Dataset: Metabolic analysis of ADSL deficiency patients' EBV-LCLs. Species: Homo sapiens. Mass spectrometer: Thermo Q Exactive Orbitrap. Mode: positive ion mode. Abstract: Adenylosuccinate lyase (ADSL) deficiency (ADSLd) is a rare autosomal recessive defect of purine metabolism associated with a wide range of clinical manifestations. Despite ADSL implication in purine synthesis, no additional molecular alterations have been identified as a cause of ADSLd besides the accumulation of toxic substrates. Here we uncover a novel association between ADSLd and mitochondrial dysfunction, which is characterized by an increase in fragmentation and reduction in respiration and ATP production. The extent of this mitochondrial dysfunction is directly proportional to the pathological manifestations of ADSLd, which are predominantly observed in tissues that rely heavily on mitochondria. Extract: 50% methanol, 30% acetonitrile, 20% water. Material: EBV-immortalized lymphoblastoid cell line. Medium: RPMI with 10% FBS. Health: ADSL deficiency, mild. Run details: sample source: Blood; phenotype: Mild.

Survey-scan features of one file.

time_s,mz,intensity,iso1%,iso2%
652,333.564,1.2e5,-,-
652,142.123,1.0e5,-,-
652,365.105,9.7e4,-,-
652,158.118,8.0e4,-,-
652,163.054,7.9e4,-,-
653,214.006,3.2e5,-,-
653,374.037,2.8e5,-,-
653,126.137,1.6e5,-,-
653,236.149,1.3e5,-,-
653,560.161,1.3e5,-,-
653,320.243,1.2e5,-,-
653,170.129,9.5e4,-,-
653,231.134,9.5e4,-,-
653,200.128,9.1e4,-,-
653,210.170,8.5e4,-,-
654,98.984,3.1e5,-,-
654,252.997,2.5e5,-,-
654,193.095,2.2e5,-,-
654,408.368,1.4e5,-,-
654,339.621,1.3e5,-,-
654,205.108,1.2e5,-,-
654,156.138,1.1e5,-,-
654,126.091,1.1e5,-,-
654,206.140,1.1e5,-,-
654,430.071,9.7e4,-,-
654,432.068,9.2e4,-,-
654,182.081,9.0e4,-,-
654,158.173,8.2e4,-,-
655,88.076,8.7e5,-,-
655,236.073,6.2e5,-,-
655,128.954,5.5e5,-,-
655,122.081,5.2e5,-,-
655,275.104,4.7e5,-,-
655,146.165,3.3e5,-,-
655,261.121,3.2e5,-,-
655,167.082,1.6e5,-,-
655,195.032,1.4e5,-,-
655,103.087,1.3e5,-,-
655,256.175,1.3e5,-,-
655,105.954,1.1e5,-,-
655,234.065,1.1e5,-,-
655,144.102,1.1e5,-,-
655,123.092,1.1e5,-,-
655,180.159,1.1e5,-,-
655,130.123,1.0e5,-,-
655,111.044,1.0e5,-,-
655,251.175,1.0e5,-,-
655,190.050,1.0e5,-,-
655,203.103,9.7e4,-,-
655,160.181,9.5e4,-,-
655,222.170,9.5e4,-,-
655,87.092,9.4e4,-,-
655,236.113,9.4e4,-,-
655,342.202,9.0e4,-,-
655,196.097,8.6e4,-,-
655,100.039,8.1e4,-,-
657,216.067,4.8e5,10,-
657,405.199,2.3e5,-,-
657,105.042,2.3e5,-,-
657,332.186,2.1e5,-,-
657,202.107,1.6e5,-,-
657,347.044,1.4e5,-,-
657,139.050,1.4e5,-,-
657,152.071,1.3e5,-,-
657,137.065,1.2e5,-,-
657,232.040,1.1e5,-,-
657,131.082,1.1e5,-,-
657,199.108,1.0e5,-,-
657,166.086,9.8e4,-,-
657,170.118,9.5e4,-,-
657,137.984,8.9e4,-,-
657,158.097,8.8e4,-,-
657,226.068,7.8e4,-,-
658,199.990,3.2e5,-,-
658,200.173,2.3e5,-,-
658,130.159,1.9e5,-,-
658,476.306,1.7e5,-,-
658,151.032,1.7e5,-,-
658,114.055,1.3e5,-,-
658,656.252,1.2e5,-,-
658,304.300,1.2e5,-,-
658,452.394,1.1e5,-,-
658,186.113,1.1e5,-,-
658,212.182,1.0e5,-,-
658,169.097,9.6e4,-,-
658,364.342,9.3e4,-,-
658,161.092,9.1e4,-,-
658,354.285,8.8e4,-,-
658,348.029,8.0e4,-,-
658,112.076,7.9e4,-,-
659,145.134,2.5e5,-,-
659,637.135,1.7e5,-,-
659,174.992,1.2e5,-,-
659,610.184,1.1e5,-,-
659,244.118,1.0e5,-,-
659,167.107,9.3e4,-,-
659,155.082,8.4e4,-,-
660,333.028,4.0e5,-,-
660,212.128,2.1e5,-,-
660,138.055,1.7e5,-,-
